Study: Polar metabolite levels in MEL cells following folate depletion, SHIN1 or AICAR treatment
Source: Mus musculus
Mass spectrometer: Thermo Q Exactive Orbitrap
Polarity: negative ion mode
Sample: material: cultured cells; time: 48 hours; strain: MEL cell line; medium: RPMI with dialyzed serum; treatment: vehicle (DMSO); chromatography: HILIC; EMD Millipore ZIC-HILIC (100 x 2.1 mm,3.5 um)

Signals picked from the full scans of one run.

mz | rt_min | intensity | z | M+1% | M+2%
85.999 | 2.33 | 7.4e4 | - | - | -
329.051 | 2.36 | 4.6e5 | 1 | 14 | -
320.062 | 2.36 | 1.8e5 | - | - | -
271.009 | 2.36 | 1.2e5 | - | - | -
329.099 | 2.36 | 6.6e4 | - | - | -
215.019 | 2.38 | 4.6e5 | 1 | 10 | -
331.078 | 2.38 | 8.4e4 | - | - | -
303.035 | 2.41 | 8.1e5 | 1 | 12 | -
198.040 | 2.41 | 3.8e5 | - | - | -
257.030 | 2.41 | 2.9e5 | - | - | -
326.051 | 2.41 | 2.7e5 | - | - | -
185.056 | 2.41 | 2.2e5 | - | - | -
329.062 | 2.41 | 1.7e5 | - | - | -
108.009 | 2.41 | 1.5e5 | - | - | -
93.034 | 2.41 | 7.3e4 | - | - | -
182.046 | 2.43 | 9.6e5 | 1 | 9 | -
201.040 | 2.43 | 5.4e5 | 1 | 10 | -
241.035 | 2.43 | 4.9e5 | 1 | 12 | -
212.056 | 2.43 | 4.9e5 | 1 | 11 | -
129.055 | 2.43 | 2.8e5 | - | - | -
217.035 | 2.43 | 2.2e5 | - | - | -
268.057 | 2.43 | 1.8e5 | - | - | -
284.088 | 2.43 | 1.3e5 | - | - | -
154.051 | 2.43 | 1.2e5 | - | - | -
222.070 | 2.43 | 1.0e5 | - | - | -
268.093 | 2.43 | 9.5e4 | - | - | -
194.009 | 2.43 | 8.1e4 | - | - | -
164.035 | 2.43 | 6.6e4 | - | - | -
293.051 | 2.45 | 5.8e5 | 1 | 12 | -
130.998 | 2.45 | 5.3e5 | - | - | -
185.009 | 2.45 | 4.5e5 | - | - | -
121.040 | 2.45 | 2.9e5 | - | - | -
169.014 | 2.45 | 2.8e5 | - | - | -
363.079 | 2.45 | 1.5e5 | - | - | -
179.046 | 2.45 | 9.8e4 | - | - | -
112.986 | 2.45 | 8.1e4 | - | - | -
302.051 | 2.48 | 4.0e5 | - | - | -
199.007 | 2.48 | 1.1e5 | - | - | -
263.040 | 2.48 | 7.9e4 | - | - | -
153.019 | 2.48 | 7.7e4 | - | - | -
165.030 | 2.50 | 1.1e5 | - | - | -
143.046 | 2.50 | 8.8e4 | - | - | -
146.046 | 2.53 | 1.4e5 | - | - | -
166.062 | 2.53 | 1.3e5 | - | - | -
152.022 | 2.53 | 1.0e5 | - | - | -
273.061 | 2.55 | 3.2e5 | - | - | -
317.051 | 2.55 | 3.1e5 | 1 | 14 | -
269.041 | 2.55 | 2.3e5 | - | - | -
196.061 | 2.55 | 2.0e5 | - | - | -
170.009 | 2.55 | 1.8e5 | - | - | -
199.036 | 2.55 | 1.2e5 | - | - | -
182.057 | 2.55 | 1.2e5 | - | - | -
451.089 | 2.55 | 8.1e4 | - | - | -
137.024 | 2.55 | 8.1e4 | - | - | -
135.056 | 2.57 | 2.0e5 | - | - | -
179.011 | 2.57 | 1.6e5 | - | - | -
136.016 | 2.57 | 1.3e5 | - | - | -
849.607 | 2.57 | 6.6e4 | - | - | -
143.035 | 2.60 | 6.3e5 | - | - | -
151.040 | 2.60 | 6.1e5 | - | - | -
123.020 | 2.60 | 3.9e5 | - | - | -
166.038 | 2.60 | 2.9e5 | - | - | -
168.049 | 2.60 | 1.7e5 | - | - | -
125.072 | 2.60 | 1.4e5 | - | - | -
390.067 | 2.60 | 9.7e4 | - | - | -
259.009 | 2.60 | 9.4e4 | - | - | -
226.108 | 2.60 | 8.9e4 | - | - | -
313.020 | 2.60 | 6.7e4 | - | - | -
160.025 | 2.60 | 6.7e4 | - | - | -
171.012 | 2.62 | 8.1e5 | 1 | 8 | -
213.004 | 2.62 | 3.7e5 | - | - | -
113.024 | 2.62 | 2.9e5 | - | - | -
267.062 | 2.62 | 2.4e5 | - | - | -
125.030 | 2.62 | 2.0e5 | - | - | -
244.082 | 2.62 | 1.3e5 | - | - | -
173.045 | 2.62 | 1.3e5 | - | - | -
381.067 | 2.62 | 9.6e4 | - | - | -
95.025 | 2.62 | 9.3e4 | - | - | -
94.993 | 2.62 | 7.7e4 | - | - | -
350.072 | 2.62 | 7.7e4 | - | - | -
301.020 | 2.62 | 7.5e4 | - | - | -
232.046 | 2.65 | 8.9e5 | 1 | 10 | -
187.024 | 2.65 | 7.2e5 | - | - | -
258.061 | 2.65 | 6.1e5 | - | - | -
155.082 | 2.65 | 5.1e5 | - | - | -
406.099 | 2.65 | 2.5e5 | - | - | -
261.025 | 2.65 | 2.1e5 | - | - | -
74.991 | 2.65 | 1.9e5 | - | - | -
92.021 | 2.65 | 1.7e5 | - | - | -
227.031 | 2.65 | 1.5e5 | - | - | -
356.062 | 2.65 | 1.0e5 | - | - | -
135.045 | 2.65 | 7.4e4 | - | - | -
225.051 | 2.67 | 3.4e5 | - | - | -
243.062 | 2.67 | 2.8e5 | - | - | -
310.041 | 2.67 | 1.6e5 | - | - | -
283.022 | 2.67 | 9.1e4 | - | - | -
397.099 | 2.67 | 7.4e4 | - | - | -
112.988 | 2.67 | 6.7e4 | - | - | -
219.014 | 2.69 | 6.3e5 | - | - | -
126.032 | 2.69 | 6.2e5 | - | - | -
247.045 | 2.69 | 4.3e5 | - | - | -
138.019 | 2.69 | 2.2e5 | - | - | -
220.046 | 2.69 | 1.2e5 | - | - | -
131.071 | 2.69 | 1.0e5 | - | - | -
198.077 | 2.69 | 8.6e4 | - | - | -
156.030 | 2.72 | 9.4e5 | 1 | 8 | -
320.098 | 2.72 | 1.3e5 | - | - | -
110.012 | 2.72 | 9.2e4 | - | - | -
453.088 | 2.72 | 8.8e4 | - | - | -
259.065 | 2.72 | 7.0e4 | - | - | -
345.046 | 2.74 | 7.0e5 | 1 | 9 | -
125.039 | 2.74 | 6.1e5 | - | - | -
125.030 | 2.74 | 5.3e5 | - | - | -
112.040 | 2.74 | 2.6e5 | - | - | -
409.062 | 2.74 | 2.1e5 | - | - | -
195.114 | 2.74 | 1.5e5 | - | - | -
211.024 | 2.74 | 1.0e5 | - | - | -
834.623 | 2.74 | 8.3e4 | - | - | -
280.046 | 2.74 | 7.9e4 | - | - | -
83.014 | 2.76 | 4.5e5 | - | - | -
346.041 | 2.76 | 4.2e5 | - | - | -
201.051 | 2.76 | 3.1e5 | - | - | -
299.040 | 2.76 | 2.9e5 | - | - | -
184.061 | 2.76 | 1.3e5 | - | - | -
371.073 | 2.76 | 1.2e5 | - | - | -
139.999 | 2.76 | 9.9e4 | - | - | -
371.060 | 2.76 | 8.7e4 | - | - | -
318.046 | 2.76 | 8.0e4 | - | - | -
215.039 | 2.76 | 7.3e4 | - | - | -
272.041 | 2.79 | 7.9e5 | 1 | 10 | -
242.030 | 2.79 | 5.5e5 | 1 | 10 | -
211.036 | 2.79 | 4.9e5 | - | - | -
330.046 | 2.79 | 4.2e5 | 1 | 12 | -
301.056 | 2.79 | 3.1e5 | - | - | -
154.998 | 2.79 | 3.1e5 | - | - | -
141.030 | 2.79 | 3.1e5 | - | - | -
168.041 | 2.79 | 3.0e5 | - | - | -
238.035 | 2.79 | 3.0e5 | - | - | -
88.004 | 2.79 | 1.9e5 | - | - | -
227.019 | 2.79 | 1.8e5 | - | - | -
232.924 | 2.79 | 1.7e5 | - | - | -
349.077 | 2.79 | 1.6e5 | - | - | -
74.025 | 2.79 | 1.5e5 | - | - | -
210.004 | 2.79 | 1.3e5 | - | - | -
154.947 | 2.79 | 1.2e5 | - | - | -
282.025 | 2.79 | 9.1e4 | - | - | -
421.079 | 2.79 | 9.1e4 | - | - | -
118.998 | 2.79 | 9.1e4 | - | - | -
323.061 | 2.79 | 8.9e4 | - | - | -
287.088 | 2.79 | 7.1e4 | - | - | -
231.098 | 2.79 | 7.1e4 | - | - | -
226.072 | 2.81 | 2.1e5 | - | - | -
112.004 | 2.81 | 1.7e5 | - | - | -
214.072 | 2.81 | 1.5e5 | - | - | -
327.046 | 2.81 | 1.4e5 | - | - | -
243.014 | 2.81 | 8.8e4 | - | - | -
176.028 | 2.81 | 8.6e4 | - | - | -
728.562 | 2.81 | 7.9e4 | - | - | -
427.099 | 2.81 | 7.5e4 | - | - | -
342.046 | 2.84 | 1.1e5 | - | - | -
365.072 | 2.84 | 1.1e5 | - | - | -
236.031 | 2.84 | 1.0e5 | - | - | -
214.035 | 2.86 | 7.3e5 | - | - | -
172.958 | 2.86 | 5.1e5 | - | - | -
254.049 | 2.86 | 1.7e5 | - | - | -
448.090 | 2.86 | 1.4e5 | - | - | -
133.050 | 2.86 | 1.2e5 | - | - | -
327.083 | 2.86 | 1.1e5 | - | - | -
208.061 | 2.86 | 1.0e5 | - | - | -
366.067 | 2.88 | 6.1e5 | 1 | 12 | -
281.041 | 2.88 | 3.6e5 | - | - | -
224.020 | 2.88 | 2.3e5 | - | - | -
102.019 | 2.88 | 2.3e5 | - | - | -
197.064 | 2.88 | 1.0e5 | - | - | -
332.062 | 2.91 | 8.7e5 | 1 | 17 | -
346.078 | 2.91 | 5.2e5 | 1 | 15 | -
212.083 | 2.91 | 2.3e5 | - | - | -
111.020 | 2.91 | 2.0e5 | - | - | -
231.014 | 2.91 | 1.5e5 | - | - | -
358.078 | 2.91 | 1.3e5 | - | - | -
243.051 | 2.91 | 1.3e5 | - | - | -
410.094 | 2.91 | 1.3e5 | - | - | -
143.071 | 2.91 | 1.2e5 | - | - | -
168.975 | 2.91 | 1.0e5 | - | - | -
345.094 | 2.91 | 8.6e4 | - | - | -
394.062 | 2.91 | 7.9e4 | - | - | -
408.078 | 2.91 | 7.3e4 | - | - | -
297.025 | 2.91 | 7.3e4 | - | - | -
158.082 | 2.91 | 7.3e4 | - | - | -
286.056 | 2.93 | 8.9e5 | 1 | 15 | -
98.025 | 2.93 | 5.8e5 | - | - | -
244.046 | 2.93 | 3.8e5 | 1 | 17 | -
193.062 | 2.93 | 2.7e5 | - | - | -
152.035 | 2.93 | 2.1e5 | - | - | -
413.083 | 2.93 | 1.9e5 | - | - | -
873.673 | 2.93 | 1.2e5 | - | - | -
959.525 | 2.93 | 1.0e5 | 2 | 62 | -
98.001 | 2.93 | 9.7e4 | - | - | -
224.031 | 2.93 | 9.3e4 | - | - | -
213.041 | 2.93 | 8.3e4 | - | - | -
